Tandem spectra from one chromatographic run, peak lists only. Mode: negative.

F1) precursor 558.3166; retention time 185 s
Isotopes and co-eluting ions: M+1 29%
224.0703:0.04
281.2475:0.60
282.2499:0.04
283.2612:0.06
506.3240:1.00
507.3363:0.06
508.3242:0.18

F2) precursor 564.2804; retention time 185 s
224.0682:0.07
225.0705:0.04
281.2428:0.83
282.0139:0.04
282.2499:0.18
283.2564:0.18
283.2659:0.07
284.2672:0.04
287.9821:0.04
303.2177:0.04
303.2421:0.07
436.2815:0.04
500.2779:0.04
504.3025:0.07
506.3082:1.00
507.3141:0.14
508.3211:0.35
558.2892:0.04

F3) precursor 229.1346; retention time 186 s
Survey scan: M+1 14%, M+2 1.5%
42.0010:0.50
46.9988:0.75
82.0190:0.50
91.0561:1.00
94.9230:0.25
96.9987:0.50
114.0324:0.25
117.0319:0.25

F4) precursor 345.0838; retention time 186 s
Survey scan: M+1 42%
41.9991:0.12
83.0223:0.06
91.0547:0.23
98.0241:0.17
117.0395:0.06
137.0658:0.06
189.1055:0.12
229.1318:1.00
230.1326:0.06
233.0922:0.17
238.0871:0.06
307.1057:0.06
309.1109:0.06
327.9221:0.06

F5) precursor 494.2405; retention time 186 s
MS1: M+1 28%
140.0130:0.03
196.0372:0.05
214.0406:0.02
224.0681:0.02
239.2289:0.02
253.2175:0.22
254.2202:0.02
267.2357:0.02
269.2517:0.14
281.2451:1.00
282.2451:0.03
375.2245:0.03
436.2814:0.43
437.2857:0.03
478.2799:0.05
494.2430:0.03

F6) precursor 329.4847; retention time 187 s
87.9693:0.33
87.9746:0.33
89.9692:1.00
125.9482:0.33
140.9756:0.33
142.9680:0.33
251.1645:0.33
257.9190:0.33

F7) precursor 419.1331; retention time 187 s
123.0119:1.00
148.0237:0.50
301.1097:0.50

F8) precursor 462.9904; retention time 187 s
59.0142:0.06
87.9732:0.06
125.9514:0.06
140.0046:0.11
140.9740:0.23
142.9713:0.11
144.9675:0.06
159.9569:0.06
193.9671:0.06
193.9788:0.11
195.9703:0.11
196.0391:0.11
197.9680:0.06
203.0415:0.06
248.9781:0.11
277.0382:0.06
302.0809:0.06
419.2434:0.06
437.2798:1.00
437.3033:0.06

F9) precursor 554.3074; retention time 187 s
59.0109:0.05
94.9230:0.05
196.0372:0.05
224.0703:0.09
242.0823:0.05
253.2152:0.05
255.2316:0.36
267.2312:0.38
267.2449:0.19
277.2089:0.05
279.2363:1.00
281.2357:0.05
281.2498:0.05
315.9894:0.05
329.2363:0.05
357.2787:0.49
436.2873:0.05
466.2520:0.05
480.3102:0.72
480.3318:0.14
481.2900:0.05
492.2925:0.05
492.3268:0.09
492.3455:0.19
502.2975:0.05
504.3056:0.82
504.3371:0.14
505.3095:0.09

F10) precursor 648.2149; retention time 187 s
92.9253:0.16
94.9244:0.32
94.9326:0.16
128.8873:0.16
152.8821:0.16
224.0681:0.16
255.2361:0.64
267.2289:0.16
279.2316:1.00
357.2708:0.32
436.2608:0.16
480.2979:0.64
481.2931:0.16
494.2211:0.16
504.2993:0.64
504.3245:0.16
554.3055:0.32
612.1768:0.16
612.2081:0.16

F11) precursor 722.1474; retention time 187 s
92.9280:0.33
94.9230:0.67
152.8821:0.33
224.8133:0.33
226.8087:1.00
226.8235:1.00
228.8086:0.33
344.8291:0.33
480.2979:0.67
504.2835:0.67
504.3277:0.67
590.1969:0.33

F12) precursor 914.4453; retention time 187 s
480.2918:0.25
848.4360:0.25
878.4772:1.00
878.5063:0.50
879.4645:0.25

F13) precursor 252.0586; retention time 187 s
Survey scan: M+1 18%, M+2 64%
197.9581:1.00
198.9598:1.00

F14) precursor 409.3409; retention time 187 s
89.9746:0.16
116.9270:0.16
140.9757:0.33
145.0979:0.33
195.9782:0.16
409.3450:1.00

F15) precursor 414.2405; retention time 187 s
83.0505:0.33
134.0491:0.33
267.9921:0.33
268.9983:0.33
319.2249:0.33
336.2620:0.33
380.2468:1.00
409.3308:1.00

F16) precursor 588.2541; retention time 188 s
92.9307:1.00
94.9244:1.00
195.9762:0.40
297.9872:0.20
410.9956:0.20
480.2919:0.20
492.2957:0.20
492.3300:0.20
497.3123:0.20
536.3835:0.20
538.2498:0.20
552.2532:0.20
554.2197:0.40
554.2429:0.20
577.3235:0.40
577.3674:0.40

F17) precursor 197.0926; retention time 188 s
160.8343:0.50
162.8435:1.00

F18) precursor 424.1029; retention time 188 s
134.0523:0.33
164.0453:0.33
164.0579:1.00
171.0013:0.33
289.0466:0.33
296.0958:0.67
304.1163:0.67
346.1377:0.33
387.8967:0.67

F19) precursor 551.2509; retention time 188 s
187.1033:0.10
189.0669:0.10
227.2068:0.20
253.2153:0.10
303.9767:0.10
305.2495:1.00
319.1069:0.10
450.1879:0.20
452.2683:0.10
478.2893:0.20
502.2756:0.10
507.2130:0.40
508.2293:0.10
551.2465:0.30

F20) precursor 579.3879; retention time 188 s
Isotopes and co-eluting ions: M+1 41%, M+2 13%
299.1259:0.05
305.2519:0.14
502.2756:0.05
507.2224:0.09
579.3814:1.00

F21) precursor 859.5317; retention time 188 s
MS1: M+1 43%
579.3138:0.07
579.3781:0.17
859.5354:1.00

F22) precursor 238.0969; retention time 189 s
116.9270:1.00
141.9232:1.00
194.9115:1.00

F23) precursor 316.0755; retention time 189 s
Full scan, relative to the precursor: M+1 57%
74.0236:1.00
109.0465:1.00
143.0318:1.00
185.9959:1.00

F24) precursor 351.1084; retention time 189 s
238.1045:1.00
269.1112:0.50
307.0959:0.50
351.1119:0.50

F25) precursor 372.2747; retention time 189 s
58.0296:0.33
74.0188:0.33
74.0273:1.00
78.9658:0.33

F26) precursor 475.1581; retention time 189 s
135.0417:0.50
179.0294:1.00
279.2270:0.50
372.2718:1.00

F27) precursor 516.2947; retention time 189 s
87.9746:0.09
92.9253:0.09
142.9646:0.09
173.0599:0.09
179.0332:0.09
193.9749:0.09
195.9743:0.17
197.9680:0.09
224.0682:0.17
241.2195:1.00
246.9778:0.09
248.9737:0.09
301.9809:0.09
303.9815:0.09
319.2600:0.09
354.9878:0.17
356.9867:0.17
407.9787:0.09
466.2491:0.09
466.2703:0.17
466.2976:0.70
466.3310:0.69
467.2812:0.09

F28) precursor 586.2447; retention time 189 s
92.9294:0.14
94.9244:0.14
224.0640:0.07
229.0957:0.07
241.2108:0.07
253.2108:0.65
331.2613:0.14
466.2976:0.07
466.3340:0.07
476.1927:0.07
476.2356:0.07
478.2862:1.00
479.2608:0.07
488.2200:0.07
526.2748:0.07
528.3237:0.07
553.1946:0.07
553.2244:0.07

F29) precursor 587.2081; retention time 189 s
92.9226:0.33
140.9706:0.33
169.0482:0.33
229.0936:0.33
253.2086:0.67
329.2313:0.33
329.2491:0.33
478.2616:0.33
478.2800:1.00
478.3077:1.00
527.2746:0.33
529.3125:0.33
541.2106:0.67
553.2112:0.67

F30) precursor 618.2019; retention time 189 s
253.9850:0.67
330.2366:0.33
478.2585:0.33
478.2923:0.67
526.1846:0.33
546.2433:0.33
558.2361:0.33
564.2347:0.33
582.2395:1.00

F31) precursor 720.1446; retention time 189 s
92.9253:0.33
152.8787:0.33
568.2973:0.33
582.2192:1.00
610.1795:0.33
618.3425:0.33
702.0361:0.33

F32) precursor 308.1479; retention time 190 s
97.0444:1.00
140.0479:0.50

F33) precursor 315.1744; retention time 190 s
74.0224:0.50
97.0402:0.50
130.0865:0.50
227.0712:1.00
271.0324:0.50
277.1575:1.00
281.1439:0.50

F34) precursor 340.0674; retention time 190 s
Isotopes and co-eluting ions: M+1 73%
92.9294:0.20
102.9637:0.20
120.9773:0.20
146.8669:0.20
150.8890:0.40
164.9806:0.20
207.0112:1.00
208.0010:0.20
227.0670:0.20
228.0526:0.20
278.0542:0.20
296.0692:0.20
304.0403:0.40
304.0624:0.20
322.0479:0.40
322.0580:0.20

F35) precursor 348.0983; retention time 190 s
120.9773:0.50
148.0374:0.50
178.0662:0.50
216.0745:1.00
235.0722:1.00
244.0386:0.50
250.0813:0.50
262.0674:1.00
277.0873:0.50
310.1049:0.50
310.1222:0.50
329.9251:1.00
340.1899:0.50

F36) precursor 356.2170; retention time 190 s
42.9985:0.25
46.9959:1.00
70.9398:0.25
87.9693:0.25
130.0849:0.25
140.9790:0.25
146.8669:0.25
148.0442:0.75
149.0495:0.50
150.0392:0.25
164.0488:0.25
164.0596:0.50
172.0540:0.50
181.0959:0.25
187.0821:0.25
229.0978:0.75
243.1614:0.25
269.1273:0.25
273.0858:0.25
279.0790:0.25
296.0934:0.25
301.9247:0.25
302.9168:0.25
302.9315:0.25
312.1099:0.25
321.0829:0.50
321.0980:0.75

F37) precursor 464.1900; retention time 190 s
94.9299:0.20
142.9781:0.20
144.9675:0.20
163.9067:0.20
193.9789:0.20
195.9762:0.40
196.0352:0.20
197.9641:0.20
238.1110:0.20
239.1964:0.20
246.9822:0.20
250.9731:0.40
253.2086:1.00
253.2332:0.60
267.2358:0.60
270.1310:0.20
270.1471:0.20

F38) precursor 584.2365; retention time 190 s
92.9267:0.11
94.9230:0.11
144.8661:0.11
196.0333:0.23
255.9932:0.11
283.2399:0.34
283.2494:0.11
327.2227:0.57
329.2415:0.34
467.1507:0.11
524.2750:1.00
526.2748:0.34
526.3168:0.11
582.2158:0.34
582.2463:0.23
584.2280:0.34

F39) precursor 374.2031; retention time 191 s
150.0409:1.00
164.0560:1.00
178.0793:1.00
296.0836:1.00

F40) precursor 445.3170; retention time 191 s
140.9756:0.33
195.9762:0.33
301.9686:0.33
396.1761:0.33
409.3449:1.00

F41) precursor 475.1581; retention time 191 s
135.0351:0.25
135.0449:0.50
179.0312:1.00
179.0444:0.50
278.2134:0.25
279.2316:0.50
325.0809:0.75
409.3278:0.25
409.3506:0.50

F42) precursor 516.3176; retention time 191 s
127.9382:0.10
150.8803:0.10
152.8839:0.10
193.9769:0.20
197.9680:0.10
223.9462:0.10
241.2042:0.10
248.9758:0.10
266.7972:0.10
303.9814:0.10
305.9691:0.10
356.9680:0.10
409.3392:0.10
466.2823:0.19
466.3309:1.00
467.3328:0.10
475.3282:0.10
481.2530:0.10

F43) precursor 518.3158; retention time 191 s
140.9756:0.15
142.9747:0.07
195.9722:0.15
197.9680:0.07
241.2129:0.15
241.2260:0.15
248.9736:0.07
250.9864:0.15
252.9671:0.07
299.9818:0.07
303.9790:0.07
305.9789:0.07
321.2716:0.07
358.9779:0.07
377.2332:0.15
466.2884:0.07
466.3218:1.00
466.3461:0.29
467.3358:0.07
468.3296:0.07

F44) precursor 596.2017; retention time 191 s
92.9294:0.67
94.9230:0.33
128.8888:0.33
142.9763:0.33
255.9864:1.00
283.2682:0.33
293.2615:0.33
302.9338:0.33
377.1622:0.33
466.3066:0.67
466.3248:1.00
466.3430:0.33
478.2737:0.33
558.2161:0.67
560.2264:0.33

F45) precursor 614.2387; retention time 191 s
94.9271:0.50
358.1238:0.50
402.1698:1.00
436.2491:0.50
446.1778:1.00
446.1926:0.50
466.3096:0.50
480.3010:0.50
490.2183:1.00
502.1715:0.50
534.2246:0.50
538.2626:1.00
570.2383:0.50
578.1879:0.50
596.4089:1.00
597.1469:0.50
614.2401:0.50

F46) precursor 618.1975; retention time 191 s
92.9226:0.50
94.9257:1.00
153.9996:0.50
253.9782:0.50
261.1288:0.50
271.9886:0.50
402.1585:0.50
582.2020:0.50
614.1670:0.50
614.3272:0.50
618.1921:0.50

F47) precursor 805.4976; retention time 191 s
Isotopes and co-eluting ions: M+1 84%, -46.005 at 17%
146.8600:0.07
284.7767:0.07
419.2462:0.30
719.4510:0.07
747.4732:0.07
787.1202:0.07
805.4905:1.00

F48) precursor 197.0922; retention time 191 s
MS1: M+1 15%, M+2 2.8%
41.0035:0.33
79.9567:0.33
95.9347:1.00
153.0682:0.33
162.8382:0.33

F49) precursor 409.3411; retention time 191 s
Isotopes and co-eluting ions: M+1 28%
79.9554:0.15
142.9698:0.15
145.0980:0.44
193.9731:0.15
196.1771:0.15
239.2096:0.15
251.2227:0.15
276.1971:0.15
290.2090:0.15
290.2210:0.29
290.2306:0.15
291.1985:0.59
291.2177:0.59
306.2103:0.15
308.2422:1.00
309.2224:0.15
340.2238:0.59
352.2268:0.59

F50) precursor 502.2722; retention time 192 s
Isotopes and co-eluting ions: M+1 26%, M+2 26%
169.0593:0.03
196.0374:0.10
197.9761:0.03
214.0470:0.07
224.0684:0.07
227.2048:1.00
242.0738:0.03
259.2433:0.07
259.2523:0.03
270.8059:0.03
303.2277:0.47
304.2342:0.10
305.2448:0.44
306.2374:0.03
452.2715:0.31
452.3224:0.03
453.2792:0.07
500.2751:0.17
500.2908:0.03

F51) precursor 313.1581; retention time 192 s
74.0273:1.00
96.0807:0.33
130.0818:0.33
185.0850:0.33
258.9176:0.67
269.2405:0.33

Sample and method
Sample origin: Homo sapiens
Mass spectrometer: ABI Sciex 6600 TripleTOF
Genotype: circLARP2 knockout
Strain: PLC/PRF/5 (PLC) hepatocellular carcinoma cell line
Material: Cultured cells
Sample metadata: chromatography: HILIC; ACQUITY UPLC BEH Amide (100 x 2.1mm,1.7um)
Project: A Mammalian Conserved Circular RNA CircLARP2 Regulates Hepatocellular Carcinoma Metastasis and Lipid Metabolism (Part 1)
